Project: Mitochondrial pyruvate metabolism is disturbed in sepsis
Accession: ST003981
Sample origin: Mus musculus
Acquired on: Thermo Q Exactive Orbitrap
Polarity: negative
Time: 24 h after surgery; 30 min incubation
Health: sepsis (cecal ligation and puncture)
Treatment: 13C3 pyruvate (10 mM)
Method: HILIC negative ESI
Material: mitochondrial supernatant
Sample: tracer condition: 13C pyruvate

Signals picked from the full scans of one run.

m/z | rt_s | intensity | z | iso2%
147.030 | 1352 | 8.3e5 | - | -
246.134 | 1353 | 7.2e5 | - | -
269.186 | 1353 | 4.1e5 | - | -
385.305 | 1353 | 3.7e5 | - | -
210.169 | 1356 | 1.1e6 | - | -
209.166 | 1357 | 9.0e6 | - | -
169.050 | 1357 | 3.9e5 | - | -
185.045 | 1358 | 3.1e5 | - | -
352.156 | 1359 | 1.3e6 | - | -
209.129 | 1359 | 7.9e5 | - | -
255.171 | 1359 | 5.2e5 | - | -
169.050 | 1359 | 3.4e5 | - | -
238.071 | 1359 | 3.3e5 | - | -
185.129 | 1360 | 1.3e6 | - | -
356.206 | 1360 | 8.6e5 | - | -
311.196 | 1360 | 3.3e5 | - | -
270.243 | 1360 | 6.7e6 | 1 | -
229.163 | 1360 | 2.1e6 | - | -
212.137 | 1360 | 1.1e6 | - | -
299.160 | 1361 | 3.9e5 | - | -
260.149 | 1362 | 8.0e6 | - | -
201.077 | 1362 | 1.1e6 | - | -
169.050 | 1362 | 3.9e5 | - | -
271.056 | 1363 | 6.3e5 | - | -
86.061 | 1363 | 4.8e5 | - | -
261.153 | 1365 | 1.0e6 | - | -
264.123 | 1366 | 1.4e6 | 1 | -
299.196 | 1366 | 3.9e5 | - | -
142.095 | 1368 | 1.8e6 | - | -
178.087 | 1368 | 1.2e6 | - | -
280.112 | 1368 | 5.5e5 | - | -
149.061 | 1368 | 3.8e5 | - | -
184.106 | 1368 | 3.7e5 | - | -
230.175 | 1368 | 1.6e6 | - | -
302.159 | 1368 | 1.1e6 | - | -
169.050 | 1368 | 3.6e5 | - | -
85.030 | 1370 | 2.3e6 | - | -
278.115 | 1370 | 1.7e6 | - | -
343.258 | 1370 | 8.3e5 | - | -
357.237 | 1370 | 3.8e5 | - | -
127.076 | 1370 | 5.1e6 | 1 | -
183.102 | 1370 | 3.1e6 | - | -
358.058 | 1370 | 6.0e5 | - | -
501.281 | 1371 | 5.1e5 | - | -
115.076 | 1372 | 2.1e6 | - | -
284.185 | 1372 | 3.1e6 | 1 | -
330.154 | 1372 | 7.6e5 | - | -
139.113 | 1372 | 6.9e5 | - | -
113.061 | 1373 | 2.8e6 | 1 | -
254.103 | 1373 | 1.3e6 | - | -
211.080 | 1373 | 1.2e6 | - | -
169.050 | 1375 | 3.6e5 | - | -
327.264 | 1376 | 2.2e6 | 1 | -
228.117 | 1376 | 3.4e5 | - | -
212.136 | 1377 | 6.3e5 | - | -
171.122 | 1377 | 3.5e5 | - | -
288.144 | 1378 | 3.6e5 | - | -
487.266 | 1378 | 3.2e5 | - | -
73.029 | 1378 | 5.6e6 | - | -
471.271 | 1378 | 8.5e5 | 1 | -
438.198 | 1378 | 4.6e5 | - | -
315.227 | 1378 | 3.5e5 | - | -
455.275 | 1379 | 1.8e6 | 1 | -
169.087 | 1379 | 2.7e6 | - | -
156.139 | 1379 | 2.0e6 | - | -
294.131 | 1379 | 1.1e6 | - | -
237.124 | 1379 | 6.2e5 | - | -
457.291 | 1379 | 5.0e5 | - | -
441.296 | 1380 | 1.2e6 | 1 | -
293.222 | 1380 | 3.9e5 | - | -
401.228 | 1380 | 3.3e5 | - | -
425.264 | 1380 | 1.9e6 | 1 | -
422.202 | 1380 | 1.7e6 | - | -
498.318 | 1381 | 5.8e5 | - | -
285.181 | 1382 | 1.6e6 | 1 | -
328.048 | 1382 | 7.8e5 | - | -
188.093 | 1382 | 2.0e6 | - | -
125.097 | 1382 | 9.6e5 | - | -
441.260 | 1382 | 5.8e5 | - | -
212.123 | 1382 | 4.5e5 | - | -
310.237 | 1382 | 4.1e5 | - | -
226.138 | 1383 | 1.4e6 | - | -
299.185 | 1383 | 4.3e5 | - | -
214.136 | 1383 | 4.2e5 | - | -
248.165 | 1383 | 3.9e5 | - | -
73.029 | 1383 | 5.9e6 | - | -
312.144 | 1383 | 4.6e5 | - | -
499.302 | 1383 | 4.1e5 | - | -
308.116 | 1383 | 3.3e5 | - | -
485.286 | 1383 | 3.3e5 | - | -
509.323 | 1384 | 3.5e5 | - | -
440.284 | 1384 | 1.1e6 | - | -
511.339 | 1384 | 7.7e5 | - | -
239.148 | 1384 | 5.9e5 | - | -
527.333 | 1384 | 3.7e5 | - | -
226.150 | 1386 | 2.4e6 | 1 | -
467.276 | 1386 | 6.1e5 | - | -
512.334 | 1386 | 6.0e5 | - | -
437.222 | 1386 | 4.3e5 | - | -
310.125 | 1386 | 3.7e5 | - | -
212.124 | 1386 | 3.4e5 | - | -
439.280 | 1386 | 4.3e6 | - | -
228.151 | 1386 | 3.2e6 | - | -
469.291 | 1386 | 2.2e6 | 1 | -
226.135 | 1386 | 5.8e5 | - | -
415.244 | 1386 | 5.4e5 | - | -
471.307 | 1386 | 4.2e5 | - | -
326.068 | 1386 | 3.8e5 | - | -
252.087 | 1386 | 3.4e5 | - | -
238.144 | 1387 | 3.8e6 | - | -
209.105 | 1387 | 1.2e6 | - | -
226.180 | 1387 | 6.0e5 | - | -
201.132 | 1387 | 3.2e5 | - | -
308.146 | 1387 | 2.2e6 | 1 | -
298.164 | 1387 | 1.7e6 | 1 | -
461.262 | 1387 | 6.1e5 | - | -
497.322 | 1387 | 5.5e5 | - | -
513.318 | 1387 | 3.6e5 | - | -
555.329 | 1387 | 3.4e5 | - | -
311.121 | 1387 | 3.1e5 | - | -
453.296 | 1388 | 8.9e6 | - | -
455.311 | 1388 | 2.1e6 | 1 | -
437.221 | 1388 | 4.7e5 | - | -
342.154 | 1388 | 4.3e5 | - | -
483.307 | 1388 | 4.3e5 | - | -
475.278 | 1388 | 9.0e5 | - | -
483.271 | 1388 | 3.1e5 | - | -
129.111 | 1389 | 1.9e6 | - | -
454.299 | 1390 | 2.4e6 | 1 | -
322.131 | 1390 | 1.6e6 | 1 | -
165.056 | 1390 | 5.1e5 | - | -
523.339 | 1390 | 3.3e5 | - | -
525.318 | 1390 | 3.2e5 | - | -
436.218 | 1390 | 3.4e6 | 1 | -
173.118 | 1390 | 4.2e5 | - | -
401.264 | 1390 | 3.8e5 | - | -
465.296 | 1390 | 3.8e5 | - | -
386.253 | 1390 | 3.5e5 | - | -
482.295 | 1390 | 3.5e5 | - | -
439.317 | 1390 | 3.5e5 | - | -
227.142 | 1391 | 1.7e6 | - | -
262.121 | 1391 | 5.7e5 | - | -
280.154 | 1391 | 4.6e5 | - | -
169.050 | 1391 | 4.1e5 | - | -
526.358 | 1391 | 3.6e5 | - | -
450.234 | 1391 | 3.2e5 | - | -
226.139 | 1391 | 2.9e6 | - | -
286.128 | 1391 | 9.1e5 | - | -
241.107 | 1391 | 6.4e5 | - | -
481.291 | 1392 | 1.3e6 | - | -
493.328 | 1392 | 5.0e5 | - | -
281.222 | 1392 | 3.9e5 | - | -
162.049 | 1392 | 3.2e5 | - | -
336.147 | 1392 | 3.2e5 | - | -
223.145 | 1393 | 4.9e6 | - | -
507.344 | 1393 | 1.9e6 | 1 | -
509.287 | 1393 | 3.4e5 | - | -
353.279 | 1393 | 8.3e6 | 1 | -
525.354 | 1393 | 1.1e6 | - | -
328.248 | 1393 | 9.2e5 | - | -
220.134 | 1393 | 7.5e5 | - | -
580.433 | 1393 | 6.8e5 | - | -
450.296 | 1393 | 6.2e5 | - | -
388.196 | 1393 | 3.9e5 | - | -
280.154 | 1394 | 3.7e5 | - | -
195.102 | 1394 | 3.2e5 | - | -
468.344 | 1394 | 3.2e5 | - | -
201.113 | 1395 | 1.8e6 | - | -
539.333 | 1395 | 5.1e5 | - | -
323.196 | 1395 | 3.3e5 | - | -
270.243 | 1396 | 6.0e6 | 1 | -
354.063 | 1396 | 1.1e6 | - | -
179.108 | 1396 | 3.8e5 | - | -
224.148 | 1397 | 7.2e5 | - | -
244.118 | 1397 | 1.5e6 | - | -
172.134 | 1397 | 5.4e5 | - | -
194.082 | 1397 | 5.0e5 | - | -
226.150 | 1398 | 1.2e6 | - | -
225.100 | 1398 | 7.3e5 | - | -
97.066 | 1398 | 3.1e5 | - | -
262.180 | 1400 | 1.0e6 | - | -
164.084 | 1400 | 3.2e5 | - | -
282.133 | 1401 | 3.7e6 | - | -
271.154 | 1401 | 9.8e5 | - | -
180.103 | 1401 | 2.3e6 | 1 | -
301.212 | 1401 | 1.5e6 | 1 | -
315.118 | 1401 | 7.5e5 | - | -
226.150 | 1402 | 9.7e5 | - | -
325.175 | 1402 | 7.3e5 | - | -
373.233 | 1402 | 3.4e5 | - | -
300.144 | 1403 | 1.0e6 | - | -
372.201 | 1403 | 9.9e5 | 1 | -
283.137 | 1403 | 6.1e5 | - | -
314.196 | 1403 | 2.3e6 | 1 | -
314.159 | 1403 | 1.3e6 | - | -
99.009 | 1403 | 9.8e5 | - | -
224.092 | 1405 | 1.3e6 | - | -
348.156 | 1406 | 3.2e5 | - | -
210.113 | 1406 | 5.8e6 | 1 | -
282.206 | 1406 | 1.4e6 | - | -
185.118 | 1406 | 7.9e5 | - | -
244.155 | 1407 | 4.8e6 | - | -
338.268 | 1408 | 3.7e5 | - | -
245.158 | 1409 | 6.4e5 | - | -
139.076 | 1410 | 5.0e6 | 1 | -
226.150 | 1411 | 5.6e5 | - | -
258.170 | 1411 | 1.1e6 | - | -
343.258 | 1412 | 2.7e6 | 1 | -
99.009 | 1412 | 8.1e5 | - | -
198.088 | 1413 | 7.0e5 | - | -
221.129 | 1413 | 4.2e5 | - | -
196.098 | 1413 | 1.9e6 | - | -
283.238 | 1413 | 9.3e5 | - | -
251.115 | 1413 | 9.2e5 | - | -
334.177 | 1413 | 3.4e5 | - | -
215.128 | 1414 | 4.6e6 | 1 | -
379.295 | 1414 | 1.1e6 | - | -
313.183 | 1414 | 3.4e5 | - | -
342.226 | 1416 | 1.1e6 | - | -
332.162 | 1417 | 4.1e5 | - | -
299.196 | 1417 | 3.6e5 | - | -
206.118 | 1418 | 3.2e6 | 1 | -
127.113 | 1418 | 1.8e6 | - | -
241.191 | 1418 | 9.6e5 | - | -
99.009 | 1418 | 9.3e5 | - | -
254.158 | 1418 | 4.6e5 | - | -
226.150 | 1418 | 4.1e5 | - | -
199.097 | 1418 | 7.8e5 | - | -
313.248 | 1418 | 3.4e5 | - | -
157.106 | 1420 | 1.2e6 | - | -
295.201 | 1420 | 7.7e5 | - | -
212.165 | 1420 | 8.7e6 | 1 | -
329.206 | 1420 | 5.5e5 | - | -
384.201 | 1420 | 3.1e5 | - | -
137.061 | 1421 | 3.3e5 | - | -
273.181 | 1422 | 3.7e5 | - | -
368.206 | 1422 | 3.0e5 | - | -
316.167 | 1423 | 7.6e5 | - | -
238.108 | 1424 | 1.1e6 | - | -
213.124 | 1424 | 5.7e5 | - | -
283.165 | 1425 | 3.4e5 | - | -
343.185 | 1425 | 6.7e5 | - | -
385.269 | 1425 | 3.8e5 | - | -
355.222 | 1426 | 4.7e5 | - | -
322.164 | 1426 | 3.3e5 | - | -
169.050 | 1426 | 3.6e5 | - | -
264.123 | 1427 | 1.6e6 | 1 | -
168.139 | 1427 | 1.2e6 | - | -
375.277 | 1427 | 5.5e5 | - | -
181.123 | 1427 | 4.4e5 | - | -
284.113 | 1427 | 4.4e5 | - | -
412.325 | 1427 | 3.4e5 | - | -
209.067 | 1428 | 3.9e6 | 1 | 6
220.097 | 1428 | 2.4e6 | 1 | -
99.009 | 1428 | 9.4e5 | - | -
229.144 | 1428 | 6.7e5 | - | -
265.131 | 1428 | 3.4e5 | - | -
358.185 | 1428 | 3.1e5 | - | -
207.150 | 1428 | 3.0e6 | 1 | -
184.098 | 1428 | 2.2e6 | - | -
129.092 | 1428 | 1.7e6 | - | -
224.165 | 1428 | 1.5e6 | 1 | -
208.098 | 1429 | 7.7e5 | - | -
252.087 | 1429 | 6.4e5 | - | -
399.321 | 1429 | 4.7e6 | 1 | -
344.169 | 1429 | 4.3e5 | - | -
357.274 | 1429 | 3.8e5 | - | -
510.328 | 1429 | 3.2e5 | - | -
270.134 | 1431 | 6.6e6 | 1 | -
253.155 | 1431 | 3.2e6 | - | -
142.095 | 1431 | 9.8e5 | - | -
276.136 | 1431 | 5.8e5 | - | -
467.312 | 1431 | 4.2e5 | - | -
211.097 | 1431 | 3.3e5 | - | -
339.300 | 1431 | 1.3e6 | - | -
274.129 | 1431 | 1.2e6 | - | -
411.321 | 1431 | 1.1e6 | - | -
225.113 | 1431 | 6.8e5 | - | -
327.227 | 1432 | 3.8e5 | - | -
169.123 | 1432 | 1.1e6 | - | -
343.222 | 1432 | 3.8e5 | - | -
300.180 | 1433 | 9.8e6 | 1 | -
268.191 | 1433 | 2.0e6 | 1 | -
123.082 | 1433 | 1.5e6 | - | -
243.170 | 1433 | 3.4e5 | - | -
213.113 | 1433 | 7.3e6 | 1 | -
299.233 | 1433 | 6.5e5 | - | -
260.149 | 1434 | 6.1e6 | 1 | -
222.149 | 1434 | 2.8e6 | 1 | -
243.178 | 1434 | 1.3e6 | - | -
223.082 | 1434 | 1.1e6 | - | -
285.253 | 1434 | 6.9e5 | - | -
313.212 | 1435 | 3.0e6 | 1 | -
287.196 | 1435 | 8.6e5 | - | -
293.222 | 1435 | 3.4e5 | - | -
242.175 | 1436 | 8.7e6 | - | -
206.155 | 1436 | 3.2e5 | - | -
582.449 | 1437 | 5.5e5 | - | -
216.132 | 1437 | 4.8e5 | - | -
359.253 | 1437 | 4.0e5 | - | -
224.092 | 1438 | 2.5e6 | - | -
483.307 | 1439 | 1.9e6 | 1 | -
192.139 | 1439 | 9.7e5 | - | -
570.412 | 1439 | 4.4e5 | - | -
486.326 | 1439 | 3.9e5 | - | -
196.134 | 1440 | 5.8e6 | 1 | -
152.144 | 1440 | 4.6e5 | - | -
481.291 | 1440 | 4.1e5 | - | -
324.141 | 1441 | 1.7e6 | - | -
140.108 | 1441 | 1.7e6 | - | -
114.092 | 1441 | 1.5e6 | - | -
253.191 | 1441 | 6.7e5 | - | -
487.292 | 1441 | 6.4e5 | - | -
343.063 | 1441 | 4.9e5 | - | -
241.155 | 1441 | 4.4e5 | - | -
452.213 | 1441 | 3.4e6 | 1 | -
327.263 | 1441 | 1.1e6 | - | -
557.345 | 1441 | 9.8e5 | 1 | -
315.227 | 1441 | 4.3e5 | - | -
487.302 | 1441 | 4.0e5 | - | -
515.297 | 1441 | 3.8e5 | - | -
596.428 | 1441 | 3.7e5 | - | -
380.246 | 1441 | 3.3e5 | - | -
284.106 | 1441 | 3.1e5 | - | -
243.136 | 1442 | 1.4e6 | - | -
97.066 | 1442 | 4.8e5 | - | -
199.153 | 1442 | 3.5e5 | - | -
242.145 | 1443 | 2.7e6 | 1 | 110
355.258 | 1443 | 1.5e6 | 1 | -
225.095 | 1443 | 3.3e5 | - | -
325.144 | 1443 | 3.1e5 | - | -
354.190 | 1443 | 1.3e6 | - | -
483.271 | 1443 | 6.8e5 | - | -
242.133 | 1444 | 3.0e6 | - | -
272.149 | 1444 | 1.4e6 | - | -
242.129 | 1444 | 8.1e5 | - | -
507.269 | 1444 | 8.0e5 | - | -
525.318 | 1444 | 3.9e5 | - | -
466.229 | 1444 | 3.1e5 | - | -
342.063 | 1444 | 5.4e6 | 1 | -
486.290 | 1444 | 4.5e6 | - | -
244.146 | 1444 | 2.7e6 | 1 | -
198.150 | 1444 | 2.2e6 | - | -
537.318 | 1444 | 1.5e6 | 1 | -
471.307 | 1444 | 8.4e5 | - | -
275.205 | 1444 | 4.0e5 | - | -
163.061 | 1444 | 3.4e5 | - | -
327.116 | 1444 | 3.3e5 | - | -
295.173 | 1445 | 2.9e6 | - | -
513.354 | 1445 | 1.2e6 | - | -
305.134 | 1445 | 7.3e5 | - | -
338.126 | 1445 | 5.0e5 | - | -
167.071 | 1445 | 3.9e5 | - | -
501.281 | 1445 | 3.7e5 | - | -
270.206 | 1445 | 1.7e6 | - | -
242.153 | 1445 | 5.0e5 | - | -
242.238 | 1445 | 3.2e5 | - | -
366.261 | 1446 | 3.5e5 | - | -
224.148 | 1446 | 3.1e5 | - | -
274.201 | 1447 | 2.3e6 | - | -
270.087 | 1447 | 1.4e6 | - | -
247.154 | 1447 | 4.1e5 | - | -
330.146 | 1447 | 3.7e5 | - | -
148.062 | 1447 | 3.2e5 | - | -
340.068 | 1447 | 3.1e5 | - | -
514.358 | 1447 | 3.6e5 | - | -
330.227 | 1448 | 1.9e6 | - | -
283.173 | 1448 | 4.7e5 | - | -
413.301 | 1448 | 4.4e5 | - | -
316.138 | 1448 | 3.7e5 | - | -
251.131 | 1449 | 6.1e5 | - | -
73.029 | 1449 | 4.4e6 | - | -
199.108 | 1449 | 3.7e5 | - | -
415.316 | 1449 | 3.3e5 | - | -
527.334 | 1450 | 6.3e5 | - | -
210.066 | 1450 | 4.3e5 | - | -
494.333 | 1450 | 3.8e5 | - | -
271.210 | 1450 | 3.3e5 | - | -
271.084 | 1451 | 1.1e6 | - | -
270.170 | 1451 | 3.4e6 | - | -
156.895 | 1451 | 3.1e5 | - | -
281.186 | 1452 | 1.2e6 | - | -
370.185 | 1452 | 4.1e5 | - | -
524.334 | 1452 | 3.3e5 | - | -
324.191 | 1452 | 7.5e5 | - | -
437.221 | 1453 | 5.8e5 | - | -
270.091 | 1453 | 1.2e6 | - | -
331.230 | 1453 | 3.7e5 | - | -
497.359 | 1454 | 1.0e6 | - | -
199.134 | 1454 | 1.0e6 | - | -
100.926 | 1454 | 3.7e5 | - | -
508.339 | 1455 | 9.3e5 | - | -
497.286 | 1455 | 4.2e5 | - | -
468.315 | 1455 | 4.1e5 | - | -
149.045 | 1455 | 3.2e5 | - | -
521.323 | 1455 | 1.5e6 | 1 | -
491.273 | 1455 | 1.1e6 | - | -
467.276 | 1455 | 3.9e5 | - | -
226.138 | 1456 | 4.5e6 | - | -
455.311 | 1456 | 1.2e6 | 1 | -
